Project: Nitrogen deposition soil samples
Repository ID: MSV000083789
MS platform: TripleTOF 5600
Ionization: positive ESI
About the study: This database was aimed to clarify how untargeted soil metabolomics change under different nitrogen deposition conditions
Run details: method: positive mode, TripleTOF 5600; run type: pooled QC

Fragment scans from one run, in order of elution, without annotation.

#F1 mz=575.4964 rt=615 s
95.0869 1
133.0869 3
187.1421 3
294.2317 4
540.4075 10
575.4994 100

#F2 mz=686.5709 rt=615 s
105.0686 5
165.0914 10
384.3247 9
385.3256 12
385.3416 5
386.3377 37
387.3432 23
402.3564 12
403.3703 13
404.3689 10
609.4698 10
609.4985 8
651.5264 4
668.6187 100
669.6197 19
686.5742 9

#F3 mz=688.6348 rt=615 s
355.2906 5
372.3236 29
384.3239 25
387.3446 9
388.3381 9
389.3557 19
401.3440 11
401.3636 6
611.4865 7
653.5922 100
653.6419 6
654.6156 6
670.5323 6
670.5510 6
670.6147 4
671.5881 13
671.6250 25
688.6298 10

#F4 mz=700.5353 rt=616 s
276.2689 16
384.3260 37
401.3546 29
502.4567 10
520.4789 18
664.6015 4
665.5939 100
682.5324 30
682.5995 4
683.4868 5
683.6090 34

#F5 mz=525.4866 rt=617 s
83.0859 6
95.0826 36
101.0573 19
123.1198 21
135.1227 22
137.1361 22
251.2579 20
507.4540 70
525.4899 100

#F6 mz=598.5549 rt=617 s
93.0681 8
95.0830 12
97.1003 23
121.0633 13
121.1036 24
151.0727 15
189.1588 11
266.2864 13
281.2465 60
313.2864 21
545.4984 65
562.5499 75
562.5650 28
563.4523 94
563.5051 75
580.4827 38
580.5325 95
580.5638 100

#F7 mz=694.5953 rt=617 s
280.2677 3
337.2791 2
372.3176 4
641.5757 2
658.5259 2
658.5700 8
658.6184 2
659.5213 3
676.5523 11
676.5827 4
676.5964 19
676.6276 2
676.6666 2
676.6953 6
677.5766 2
688.6458 2
688.6921 3
694.5933 100

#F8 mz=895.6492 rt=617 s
116.9670 3
195.0354 64
300.2291 5
384.3312 8
401.3488 39
571.5099 13
665.5892 38
694.5829 22
701.6150 52
860.6476 12
895.6444 100

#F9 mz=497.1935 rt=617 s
95.0832 7
134.0644 3
440.1454 17
444.3975 12
497.1884 100

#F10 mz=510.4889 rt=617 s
80.0525 13
81.0714 14
102.1243 35
105.0688 43
107.0475 62
109.0684 21
133.0609 17
145.0648 69
163.0738 54
181.0838 84
181.1228 20
189.0867 14
193.0828 97
207.1018 22
251.1009 16
465.4483 70
492.4681 100
510.4911 23

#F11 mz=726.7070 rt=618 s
100.1131 4
276.2618 8
364.3518 7
381.3870 29
546.4682 5
645.6295 100
663.6250 24
663.6585 16
681.6480 84
690.6252 5
708.5468 12
708.5823 7
708.6381 8

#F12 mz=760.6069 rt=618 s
384.3242 26
401.3545 32
498.3715 6
665.5946 100
683.6129 20
701.6119 52
760.6071 26

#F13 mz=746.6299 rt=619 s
384.3268 36
401.3509 30
665.5967 100
683.6091 24
701.6136 59

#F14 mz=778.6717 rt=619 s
119.0838 14
159.1212 16
161.1303 11
175.1481 17
257.2291 10
289.2494 15
384.3243 100
384.3444 23
401.3503 30
401.3742 19
597.4940 21
616.5040 11
665.5834 61
693.6039 51
711.6080 11
725.6249 23
732.5278 12
778.6762 18

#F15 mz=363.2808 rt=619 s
118.0717 2
130.0654 3
131.0703 4
144.0830 8
146.0997 4
155.0717 15
162.1313 5
170.0991 10
171.1033 5
173.0828 8
186.1256 58
188.1450 3
217.1109 3
251.0528 4
346.1588 28
363.2805 100

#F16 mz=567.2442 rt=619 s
71.0871 2
91.0556 2
95.0841 4
195.0342 18
531.4719 7
567.2399 100

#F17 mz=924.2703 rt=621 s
121.0665 7
267.0001 12
281.0511 18
297.0817 9
341.0204 37
355.0703 89
371.0998 68
411.3672 12
415.0352 7
429.0889 65
445.1173 39
503.1026 5
519.1409 10
873.1987 6
889.1972 8
889.2491 18
889.7418 7
924.2817 100

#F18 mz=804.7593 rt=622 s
394.3990 100
395.1974 6
395.4103 5
588.5319 6
754.5073 4
754.5400 57
787.6047 7

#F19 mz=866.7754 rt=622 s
121.0663 12
411.3634 100
412.3669 6
433.3409 11
456.4161 7
456.4310 12

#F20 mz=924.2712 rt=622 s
207.0291 6
221.0845 7
223.0629 12
267.0012 15
281.0498 30
341.0214 32
355.0692 89
371.1028 75
411.3696 6
415.0426 4
429.0877 75
445.1185 44
503.1041 9
519.1356 7
651.1382 8
889.2170 19
889.2650 5
924.2600 100

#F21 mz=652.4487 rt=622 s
279.2362 6
339.2911 5
383.1568 5
439.2014 15
495.2608 80
551.3272 63
607.3900 100
616.5664 4
617.5184 50
617.5624 5
634.5751 10
634.6213 15
652.4577 25

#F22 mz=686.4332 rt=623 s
80.0506 29
105.0720 6
384.3295 8
385.3295 15
386.3418 34
387.3464 20
402.3534 13
403.3725 8
404.3680 11
404.3861 8
495.2675 14
551.3286 14
607.3986 12
650.5906 6
668.5709 6
668.6136 100
669.6365 12
686.4302 24

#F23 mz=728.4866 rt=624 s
122.0960 34
382.3823 13
384.3206 17
386.3408 8
401.3539 29
429.3964 9
455.3463 12
647.6360 49
665.5962 100
683.6084 19
683.6554 25
692.5923 8
693.4996 12
693.5573 17
693.6184 28
710.5730 10
710.6624 14
711.6530 10

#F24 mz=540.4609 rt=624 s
95.0876 5
97.0988 7
109.0655 7
121.0638 32
121.0997 7
126.0945 6
136.0703 5
138.0929 16
147.0821 7
156.1012 6
174.1103 5
504.4763 34
505.4539 9
505.4857 5
522.4453 10
522.4841 62
523.4835 9
540.4548 100

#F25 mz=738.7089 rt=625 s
677.6866 31
685.6697 8
703.6768 55
704.6464 5
708.5749 27
708.6144 100
738.7059 41

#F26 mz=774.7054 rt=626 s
90.0898 9
384.3290 50
386.3328 34
401.3423 14
401.3596 9
403.3565 12
412.3586 9
665.5979 16
665.6390 20
667.5864 20
667.6188 100
668.6269 8
685.6072 44
685.6311 60
701.6148 26
707.6232 36
739.6206 31
774.7159 8

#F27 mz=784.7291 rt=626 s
100.1121 8
384.3333 13
386.3445 21
401.3507 15
403.3816 8
667.6171 100
685.6168 41
784.7261 38

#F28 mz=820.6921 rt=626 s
136.1126 9
384.3144 11
384.3333 11
386.3415 19
401.3522 21
403.3654 17
667.6074 100
667.6630 6
685.6182 28

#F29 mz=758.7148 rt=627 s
74.0976 37
105.0735 3
355.3087 5
384.3105 6
384.3274 14
386.3246 6
386.3397 43
395.3708 3
401.3588 16
403.3720 13
411.3583 16
663.6075 9
667.6152 69
667.6711 3
685.6147 28
758.7156 100

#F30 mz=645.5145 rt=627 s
362.1902 6
418.2541 19
474.3115 77
474.3480 5
530.3700 64
586.4397 100
